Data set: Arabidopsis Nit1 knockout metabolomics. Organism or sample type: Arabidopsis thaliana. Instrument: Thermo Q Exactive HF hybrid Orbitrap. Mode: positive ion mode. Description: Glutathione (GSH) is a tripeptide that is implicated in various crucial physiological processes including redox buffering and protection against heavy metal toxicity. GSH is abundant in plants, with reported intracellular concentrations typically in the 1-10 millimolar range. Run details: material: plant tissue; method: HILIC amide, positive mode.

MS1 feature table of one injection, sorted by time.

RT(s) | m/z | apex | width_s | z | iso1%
2 | 61.0399 | 1.3e6 | 2 | - | -
3 | 61.0399 | 1.4e6 | 5 | - | -
4 | 88.0758 | 3.3e6 | 4 | - | -
6 | 118.0652 | 1.9e6 | 9 | - | -
6 | 74.0965 | 7.3e5 | 4 | - | -
7 | 163.1330 | 2.3e6 | 10 | - | -
7 | 88.0758 | 3.4e6 | 3 | - | -
8 | 101.0792 | 5.6e5 | 13 | - | -
11 | 92.0370 | 1.2e6 | 2 | - | -
11 | 74.0965 | 7.9e5 | 5 | - | -
12 | 88.0758 | 3.4e6 | 4 | - | -
12 | 92.0370 | 1.3e6 | 2 | 1 | 6
13 | 61.0399 | 1.3e6 | 3 | - | -
14 | 74.0965 | 7.2e5 | 2 | - | -
14 | 88.0758 | 3.3e6 | 3 | - | -
14 | 163.1330 | 2.3e6 | 35 | - | -
15 | 118.0652 | 1.8e6 | 5 | - | -
16 | 61.0399 | 1.4e6 | 2 | - | -
18 | 92.0370 | 1.5e6 | 1 | 1 | 6
18 | 84.0445 | 5.3e5 | 23 | - | -
19 | 130.1591 | 1.7e6 | 14 | - | -
21 | 92.0370 | 1.2e6 | 3 | - | -
21 | 88.0758 | 3.3e6 | 7 | - | -
21 | 61.0399 | 1.4e6 | 5 | - | -
21 | 122.0965 | 5.5e5 | 4 | - | -
21 | 118.0652 | 1.8e6 | 1 | - | -
22 | 74.0965 | 7.2e5 | 6 | - | -
24 | 144.9823 | 2.8e6 | 14 | - | -
24 | 92.0370 | 1.3e6 | 3 | 1 | 6
25 | 61.0399 | 1.3e6 | 4 | - | -
25 | 74.0965 | 7.3e5 | 4 | - | -
27 | 92.0370 | 1.0e6 | 3 | - | -
27 | 122.0965 | 5.3e5 | 6 | - | -
28 | 88.0758 | 3.4e6 | 6 | - | -
28 | 61.0399 | 1.4e6 | 2 | - | -
30 | 61.0399 | 1.3e6 | 6 | - | -
30 | 118.0652 | 1.8e6 | 3 | - | -
32 | 118.0652 | 1.8e6 | 2 | - | -
32 | 146.0635 | 2.0e6 | 33 | - | -
33 | 130.1591 | 1.7e6 | 29 | - | -
33 | 88.0758 | 3.3e6 | 5 | - | -
35 | 61.0399 | 1.2e6 | 1 | - | -
35 | 124.0871 | 5.3e5 | 10 | - | -
35 | 118.0652 | 1.8e6 | 9 | - | -
36 | 92.0370 | 1.1e6 | 2 | - | -
37 | 88.0758 | 3.3e6 | 2 | - | -
38 | 92.0370 | 8.5e5 | 2 | - | -
40 | 61.0399 | 1.3e6 | 2 | - | -
41 | 74.0965 | 7.0e5 | 1 | - | -
41 | 144.9823 | 2.8e6 | 16 | - | -
41 | 118.0654 | 1.5e6 | 2 | - | -
42 | 74.0965 | 6.1e5 | 1 | - | -
42 | 111.0918 | 5.4e5 | 13 | - | -
44 | 74.0965 | 6.5e5 | 4 | - | -
44 | 146.9804 | 1.3e6 | 29 | 1 | 5
45 | 141.0005 | 1.8e6 | 24 | - | -
45 | 61.0399 | 1.4e6 | 3 | - | -
45 | 77.0389 | 5.4e5 | 7 | - | -
45 | 88.0758 | 3.3e6 | 7 | - | -
46 | 118.0652 | 1.9e6 | 2 | - | -
46 | 118.0653 | 1.6e6 | 2 | - | -
46 | 214.0992 | 6.8e5 | 3 | - | -
47 | 146.9804 | 1.4e6 | 17 | - | -
47 | 101.0791 | 5.2e5 | 7 | - | -
47 | 135.0168 | 9.3e5 | 2 | - | -
47 | 92.0369 | 9.2e5 | 2 | - | -
47 | 370.9797 | 6.9e5 | 2 | - | -
47 | 368.9828 | 6.9e5 | 2 | - | -
48 | 118.0653 | 1.8e6 | 2 | - | -
49 | 88.0758 | 3.3e6 | 6 | - | -
49 | 163.1329 | 2.2e6 | 4 | - | -
49 | 124.0870 | 6.1e5 | 4 | - | -
50 | 92.0370 | 1.1e6 | 6 | 1 | 6
50 | 210.1102 | 7.1e5 | 3 | - | -
50 | 144.9823 | 2.8e6 | 14 | - | -
50 | 122.0965 | 5.2e5 | 8 | - | -
52 | 871.5734 | 1.7e6 | 2 | 1 | 59
52 | 610.1846 | 1.6e6 | 2 | 1 | 51
52 | 708.5123 | 1.6e6 | 2 | 1 | 47
52 | 701.4104 | 6.8e5 | 2 | 1 | 37
52 | 684.2038 | 6.2e5 | 2 | 1 | 64
52 | 647.4592 | 6.1e5 | 2 | 1 | 43
52 | 608.5254 | 1.0e6 | 2 | 1 | 39
52 | 610.5411 | 5.1e5 | 2 | 1 | 44
53 | 419.3160 | 5.5e5 | 2 | 1 | 28
53 | 518.3693 | 1.2e6 | 2 | 1 | 30
53 | 391.2847 | 8.4e5 | 3 | 1 | 29
54 | 149.0235 | 1.5e6 | 1 | 1 | 13
54 | 554.1766 | 5.3e5 | 2 | 1 | 39
54 | 279.1594 | 4.7e6 | 2 | 1 | 16
54 | 364.2698 | 2.0e6 | 2 | 1 | 18
54 | 347.2431 | 7.3e5 | 2 | 1 | 21
54 | 205.0862 | 6.7e5 | 2 | - | -
54 | 231.1593 | 1.4e6 | 2 | 1 | 11
54 | 248.0531 | 1.2e6 | 2 | - | -
54 | 229.1802 | 9.7e5 | 2 | - | -
54 | 186.1313 | 9.3e5 | 2 | - | -
54 | 269.2478 | 7.7e5 | 2 | 1 | 18
54 | 313.1437 | 5.6e5 | 2 | 1 | 21
55 | 227.2007 | 1.5e6 | 2 | 1 | 14
55 | 214.0802 | 6.0e5 | 14 | - | -
55 | 244.2274 | 5.8e5 | 2 | - | -
55 | 267.1723 | 1.1e6 | 2 | - | -
55 | 399.2511 | 7.2e5 | 2 | - | -
55 | 262.1653 | 6.1e5 | 2 | - | -
55 | 292.1757 | 5.9e5 | 2 | - | -
55 | 245.1386 | 5.5e5 | 2 | - | -
56 | 340.2485 | 9.6e5 | 2 | - | -
56 | 246.1703 | 5.5e5 | 2 | - | -
56 | 278.1602 | 5.2e5 | 2 | - | -
56 | 236.1130 | 2.2e6 | 2 | - | -
56 | 230.1753 | 7.9e5 | 3 | - | -
56 | 277.1284 | 7.0e5 | 2 | - | -
56 | 159.0653 | 5.5e5 | 2 | - | -
56 | 195.1382 | 5.5e5 | 2 | - | -
56 | 269.2016 | 5.4e5 | 2 | 1 | 26
57 | 228.1961 | 4.5e6 | 2 | 1 | 14
57 | 244.1910 | 3.0e6 | 2 | 1 | 14
57 | 364.1151 | 1.7e6 | 2 | 1 | 18
57 | 318.1097 | 1.4e6 | 2 | - | -
57 | 208.1699 | 1.2e6 | 2 | - | -
57 | 218.1212 | 9.2e5 | 2 | - | -
57 | 871.5735 | 8.8e5 | 2 | 1 | 63
57 | 209.1539 | 8.3e5 | 4 | 1 | 10
57 | 348.1203 | 8.2e5 | 4 | 1 | 15
57 | 181.1224 | 7.6e5 | 3 | - | -
57 | 195.1018 | 6.9e5 | 2 | - | -
57 | 191.1431 | 5.5e5 | 2 | - | -
57 | 158.1540 | 4.8e6 | 2 | 1 | 9
57 | 187.1265 | 4.4e6 | 2 | - | -
57 | 169.1224 | 3.8e6 | 2 | 1 | 10
57 | 247.2270 | 2.7e6 | 2 | 1 | 17
57 | 264.2535 | 1.9e6 | 2 | - | -
57 | 160.0758 | 1.7e6 | 9 | - | -
57 | 227.1279 | 8.6e5 | 2 | - | -
57 | 183.9932 | 5.5e5 | 2 | - | -
57 | 221.1320 | 5.3e5 | 2 | - | -
58 | 118.0652 | 1.9e6 | 10 | - | -
58 | 220.0970 | 1.7e6 | 2 | - | -
58 | 176.0707 | 1.6e6 | 2 | - | -
58 | 291.1020 | 1.4e6 | 2 | 1 | 10
58 | 192.1384 | 1.3e6 | 2 | - | -
58 | 202.1439 | 7.3e5 | 3 | - | -
58 | 167.1068 | 6.8e5 | 4 | - | -
58 | 214.1019 | 6.3e5 | 7 | - | -
58 | 153.0911 | 5.4e5 | 5 | - | -
58 | 185.1174 | 5.2e5 | 4 | - | -
58 | 239.1280 | 1.4e6 | 3 | - | -
58 | 234.1338 | 1.1e6 | 2 | - | -
58 | 163.0755 | 8.1e5 | 2 | - | -
58 | 306.1914 | 6.0e5 | 2 | 1 | 11
58 | 242.1390 | 5.7e5 | 3 | - | -
59 | 332.2799 | 2.3e6 | 2 | 1 | 21
59 | 217.1072 | 2.3e6 | 2 | - | -
59 | 191.1795 | 1.1e6 | 2 | 1 | 15
59 | 179.0639 | 8.4e5 | 2 | - | -
59 | 172.1333 | 5.4e5 | 3 | - | -
59 | 179.0850 | 5.5e5 | 2 | - | -
59 | 205.0974 | 5.4e5 | 2 | - | -
60 | 131.1066 | 1.6e6 | 3 | - | -
60 | 422.3745 | 1.5e6 | 2 | 1 | 27
60 | 130.0652 | 1.4e6 | 6 | 1 | 9
60 | 376.3061 | 7.5e5 | 2 | - | -
60 | 191.0817 | 7.2e5 | 2 | - | -
60 | 171.1381 | 6.1e5 | 2 | - | -
60 | 153.1275 | 1.6e6 | 2 | - | -
60 | 201.0660 | 1.0e6 | 2 | - | -
60 | 228.0869 | 8.3e5 | 2 | - | -
60 | 336.3264 | 5.9e5 | 2 | - | -
61 | 258.1339 | 2.0e6 | 2 | - | -
61 | 116.0530 | 1.4e6 | 2 | - | -
61 | 225.9782 | 1.4e6 | 2 | - | -
61 | 256.2274 | 9.3e5 | 2 | 1 | 14
61 | 197.1174 | 8.9e5 | 4 | 1 | 13
61 | 289.2528 | 8.9e5 | 2 | 1 | 20
61 | 117.0911 | 8.1e5 | 2 | - | -
61 | 189.1487 | 6.6e5 | 2 | - | -
61 | 227.9764 | 5.9e5 | 2 | - | -
61 | 164.0563 | 5.4e5 | 1 | - | -
61 | 600.4176 | 8.1e5 | 3 | 1 | 50
61 | 149.0599 | 8.1e5 | 2 | - | -
61 | 211.0968 | 7.0e5 | 2 | - | -
61 | 161.0711 | 7.0e5 | 2 | - | -
61 | 421.1332 | 6.6e5 | 2 | - | -
61 | 109.1013 | 5.9e5 | 3 | - | -
62 | 180.1596 | 2.7e6 | 2 | 1 | 10
62 | 107.0704 | 1.4e6 | 2 | - | -
62 | 432.2385 | 1.4e6 | 2 | - | -
62 | 266.1521 | 1.1e6 | 2 | - | -
62 | 415.2119 | 1.0e6 | 2 | 1 | 31
62 | 225.1963 | 6.8e5 | 2 | - | -
62 | 334.1045 | 4.8e6 | 2 | 1 | 15
62 | 250.1780 | 1.1e6 | 2 | - | -
62 | 211.1695 | 9.3e5 | 3 | 1 | 12
62 | 273.2539 | 8.2e5 | 2 | - | -
62 | 193.1589 | 7.4e5 | 2 | - | -
62 | 318.1240 | 6.3e5 | 2 | - | -
62 | 391.1228 | 5.3e5 | 2 | 1 | 23
63 | 214.1802 | 4.3e6 | 2 | 1 | 13
63 | 187.1153 | 2.6e6 | 2 | - | -
63 | 146.0602 | 1.9e6 | 2 | 1 | 13
63 | 223.0603 | 1.5e6 | 2 | - | -
63 | 593.2763 | 1.4e6 | 2 | 1 | 36
63 | 277.0839 | 9.9e5 | 2 | - | -
63 | 284.1859 | 9.3e5 | 2 | - | -
63 | 279.0936 | 7.6e5 | 2 | - | -
63 | 95.0856 | 5.6e5 | 5 | - | -
63 | 204.1418 | 4.1e6 | 2 | 1 | 10
63 | 89.0598 | 1.5e6 | 3 | - | -
63 | 221.0746 | 1.3e6 | 2 | - | -
63 | 203.0817 | 1.0e6 | 2 | - | -
63 | 191.1280 | 6.5e5 | 2 | - | -
63 | 404.2072 | 5.8e5 | 2 | - | -
63 | 87.0806 | 5.1e5 | 2 | - | -
63 | 236.0928 | 4.0e6 | 3 | - | -
63 | 176.0708 | 2.1e6 | 2 | - | -
63 | 363.1597 | 1.5e6 | 2 | - | -
63 | 364.1657 | 1.3e6 | 2 | - | -
63 | 183.1018 | 1.3e6 | 2 | - | -
64 | 235.1366 | 3.0e6 | 2 | - | -
64 | 200.1650 | 1.9e6 | 2 | - | -
64 | 142.1228 | 1.3e6 | 2 | - | -
64 | 190.1261 | 1.2e6 | 1 | - | -
64 | 206.0669 | 1.0e6 | 2 | - | -
64 | 123.1169 | 8.0e5 | 1 | - | -
64 | 128.1071 | 5.9e5 | 1 | - | -
65 | 425.2269 | 3.5e6 | 2 | - | -
65 | 403.2450 | 3.2e6 | 2 | - | -
65 | 118.0652 | 2.3e6 | 19 | - | -
65 | 198.6758 | 1.7e6 | 2 | - | -
65 | 205.6667 | 1.6e6 | 2 | - | -
65 | 201.3358 | 1.5e6 | 2 | - | -
65 | 202.9210 | 1.4e6 | 2 | - | -
65 | 187.1024 | 1.4e6 | 2 | - | -
65 | 63.9984 | 1.1e6 | 3 | - | -
65 | 204.5506 | 1.1e6 | 2 | - | -
65 | 260.1795 | 8.9e5 | 2 | - | -
65 | 96.0809 | 8.0e5 | 2 | - | -
65 | 121.1013 | 7.7e5 | 2 | - | -
65 | 93.0700 | 7.4e5 | 3 | - | -
65 | 91.0543 | 6.5e5 | 3 | - | -
65 | 69.0703 | 6.1e5 | 2 | - | -
65 | 275.2153 | 5.8e5 | 2 | - | -
65 | 82.0654 | 5.7e5 | 1 | - | -
65 | 251.1857 | 2.3e6 | 2 | - | -
65 | 203.6850 | 6.6e5 | 2 | - | -
65 | 200.5847 | 6.3e5 | 2 | - | -
66 | 237.0697 | 1.1e6 | 2 | - | -
66 | 179.0349 | 2.5e6 | 2 | - | -
66 | 135.1017 | 1.8e6 | 2 | - | -
66 | 160.0758 | 1.6e6 | 3 | - | -
66 | 355.0641 | 1.6e6 | 2 | - | -
66 | 131.0605 | 1.5e6 | 2 | - | -
66 | 130.0653 | 1.5e6 | 6 | - | -
66 | 277.1185 | 9.1e5 | 2 | - | -
66 | 361.1120 | 7.6e5 | 2 | - | -
67 | 607.2920 | 4.0e6 | 2 | 1 | 40
67 | 124.1122 | 4.0e6 | 2 | - | -
67 | 233.1684 | 3.8e6 | 2 | - | -
67 | 210.0926 | 2.8e6 | 2 | - | -
67 | 226.0664 | 2.3e6 | 2 | - | -
67 | 189.1098 | 1.9e6 | 2 | - | -
67 | 223.0935 | 1.6e6 | 2 | - | -
67 | 117.1024 | 9.4e5 | 2 | - | -
67 | 307.1296 | 9.2e5 | 2 | - | -
67 | 118.0686 | 8.0e5 | 2 | - | -
67 | 98.0602 | 6.2e5 | 3 | - | -
67 | 172.1333 | 4.4e6 | 3 | 1 | 13
67 | 105.0370 | 1.2e6 | 2 | - | -
67 | 332.1395 | 7.4e5 | 2 | - | -
67 | 166.0157 | 6.4e5 | 2 | - | -
67 | 186.1491 | 6.0e5 | 2 | - | -
67 | 155.1067 | 5.9e5 | 2 | - | -
68 | 94.0652 | 1.6e6 | 2 | - | -
68 | 109.1013 | 9.8e5 | 3 | - | -
68 | 269.1750 | 8.7e5 | 3 | - | -
68 | 286.2014 | 7.7e5 | 2 | - | -
68 | 570.5096 | 6.5e5 | 2 | - | -
68 | 236.1682 | 5.8e5 | 2 | - | -
68 | 180.0690 | 3.5e6 | 2 | - | -
68 | 203.0816 | 7.1e5 | 2 | - | -
69 | 87.0264 | 2.5e6 | 2 | - | -
69 | 117.0911 | 1.4e6 | 3 | - | -
69 | 230.2118 | 8.9e5 | 2 | - | -
69 | 364.1659 | 7.5e5 | 4 | - | -
69 | 144.0479 | 5.9e5 | 2 | - | -
69 | 188.1279 | 1.3e6 | 7 | - | -
69 | 158.1177 | 9.7e5 | 3 | - | -
69 | 196.0769 | 8.0e5 | 2 | - | -
69 | 110.0965 | 7.5e5 | 2 | - | -
69 | 83.0492 | 6.2e5 | 2 | - | -
69 | 219.1528 | 6.1e5 | 2 | - | -
69 | 132.0521 | 6.0e5 | 2 | - | -
69 | 124.0759 | 5.6e5 | 2 | - | -
69 | 175.0944 | 5.2e5 | 2 | - | -
69 | 334.1554 | 2.9e6 | 2 | - | -
69 | 304.1447 | 1.2e6 | 2 | 1 | 25
69 | 217.0974 | 7.5e5 | 2 | - | -
69 | 505.3897 | 6.7e5 | 2 | - | -
69 | 95.0856 | 5.2e5 | 3 | - | -
70 | 138.1126 | 3.5e6 | 2 | - | -
70 | 307.0970 | 3.2e6 | 2 | 1 | 11
70 | 170.1177 | 2.7e6 | 6 | - | -
70 | 89.0598 | 1.3e6 | 2 | - | -
70 | 215.1256 | 9.3e5 | 3 | - | -
70 | 231.0997 | 7.3e5 | 3 | - | -
70 | 175.1330 | 6.6e5 | 2 | - | -
70 | 238.2015 | 5.2e5 | 2 | - | -
70 | 216.1960 | 3.7e6 | 2 | 1 | 13
70 | 177.0945 | 2.6e6 | 2 | - | -
70 | 559.1926 | 1.4e6 | 2 | 1 | 30
70 | 542.1664 | 1.0e6 | 2 | - | -
71 | 244.1910 | 1.6e6 | 2 | - | -
71 | 465.1661 | 1.5e6 | 2 | - | -
71 | 165.1123 | 7.2e5 | 2 | - | -
71 | 387.1441 | 7.2e5 | 2 | - | -
71 | 122.0965 | 6.5e5 | 7 | - | -
71 | 97.0762 | 5.5e5 | 3 | - | -
71 | 102.1279 | 3.7e6 | 7 | - | -
71 | 198.0351 | 3.2e6 | 2 | - | -
71 | 182.0612 | 2.6e6 | 2 | - | -
71 | 195.1240 | 2.3e6 | 2 | 1 | 8
71 | 115.0577 | 2.1e6 | 2 | - | -
71 | 177.1056 | 1.5e6 | 2 | - | -
71 | 154.1229 | 1.5e6 | 2 | - | -
71 | 143.0526 | 1.3e6 | 2 | - | -
71 | 112.0758 | 9.0e5 | 2 | - | -
71 | 364.1658 | 8.2e5 | 2 | - | -
71 | 458.3219 | 7.4e5 | 2 | 2 | 52
71 | 448.3373 | 5.6e5 | 2 | - | -
71 | 95.0492 | 5.5e5 | 2 | - | -
72 | 88.0758 | 4.2e6 | 7 | - | -
72 | 161.0788 | 4.1e6 | 2 | - | -
72 | 126.0914 | 2.0e6 | 2 | - | -
72 | 275.1248 | 1.8e6 | 2 | - | -
72 | 232.1197 | 1.4e6 | 2 | - | -
72 | 161.0762 | 1.1e6 | 2 | - | -
72 | 293.0813 | 8.4e5 | 2 | - | -
72 | 216.0951 | 5.6e5 | 5 | - | -
72 | 77.0390 | 5.2e5 | 4 | - | -
72 | 233.1122 | 5.1e5 | 3 | - | -
72 | 123.1169 | 1.5e6 | 1 | - | -
72 | 119.0526 | 1.4e6 | 2 | - | -
72 | 115.0755 | 1.1e6 | 1 | - | -
72 | 169.1226 | 7.0e5 | 2 | - | -
72 | 470.3507 | 6.9e5 | 2 | - | -
72 | 107.0856 | 6.5e5 | 2 | - | -
73 | 480.3352 | 5.9e5 | 2 | - | -
73 | 334.1551 | 3.3e6 | 2 | - | -
73 | 158.0964 | 2.5e6 | 3 | - | -
73 | 336.1083 | 1.3e6 | 2 | - | -
73 | 189.0659 | 1.3e6 | 2 | - | -
73 | 62.9900 | 6.2e5 | 2 | - | -
73 | 82.0652 | 2.8e6 | 3 | - | -
73 | 85.0108 | 1.8e6 | 3 | - | -
73 | 75.0264 | 1.8e6 | 2 | - | -
73 | 146.5502 | 1.7e6 | 3 | - | -
73 | 145.5789 | 1.7e6 | 2 | - | -
73 | 81.0336 | 1.6e6 | 2 | - | -
73 | 65.0057 | 1.6e6 | 2 | - | -
73 | 148.2224 | 1.5e6 | 2 | - | -
73 | 143.9512 | 1.4e6 | 2 | - | -
73 | 243.0743 | 1.4e6 | 2 | - | -
73 | 145.1207 | 1.4e6 | 2 | - | -
73 | 259.0482 | 1.2e6 | 2 | - | -
73 | 447.3470 | 1.1e6 | 3 | - | -
73 | 148.0519 | 9.4e5 | 2 | - | -
73 | 130.0368 | 6.3e5 | 2 | - | -
74 | 63.9982 | 2.8e6 | 2 | - | -
74 | 245.1320 | 1.1e6 | 2 | - | -
74 | 63.9971 | 5.3e5 | 4 | - | -
74 | 149.0742 | 1.8e6 | 3 | - | -
75 | 542.1654 | 7.3e5 | 1 | - | -
75 | 465.1660 | 2.3e6 | 2 | 1 | 29
75 | 495.1766 | 2.2e6 | 2 | - | -
75 | 320.1423 | 1.4e6 | 2 | - | -
75 | 158.0601 | 1.4e6 | 2 | - | -
75 | 223.1541 | 6.5e5 | 3 | - | -
75 | 514.3767 | 5.3e5 | 2 | - | -
76 | 135.1017 | 3.7e6 | 2 | - | -
76 | 152.1283 | 3.4e6 | 2 | - | -
76 | 409.1876 | 1.6e6 | 1 | - | -
76 | 157.0836 | 1.4e6 | 2 | - | -
76 | 117.0911 | 1.3e6 | 1 | - | -
76 | 216.0953 | 6.0e5 | 2 | - | -
76 | 613.4832 | 1.6e6 | 2 | 1 | 33
76 | 243.0534 | 1.3e6 | 2 | - | -
76 | 250.1552 | 1.2e6 | 2 | - | -
76 | 813.4914 | 1.1e6 | 2 | - | -
76 | 188.0708 | 1.1e6 | 2 | - | -
76 | 206.0949 | 9.9e5 | 2 | - | -
76 | 227.0793 | 9.6e5 | 2 | - | -
76 | 768.5608 | 6.6e5 | 2 | - | -
76 | 615.4555 | 6.4e5 | 2 | 2 | 86
76 | 179.1279 | 5.5e5 | 2 | - | -
77 | 380.1101 | 1.6e6 | 2 | - | -
77 | 512.1555 | 1.5e6 | 2 | 1 | 27
77 | 334.1045 | 9.7e5 | 3 | - | -
77 | 435.1555 | 6.1e5 | 2 | 1 | 23
77 | 785.4606 | 2.4e6 | 3 | 1 | 46
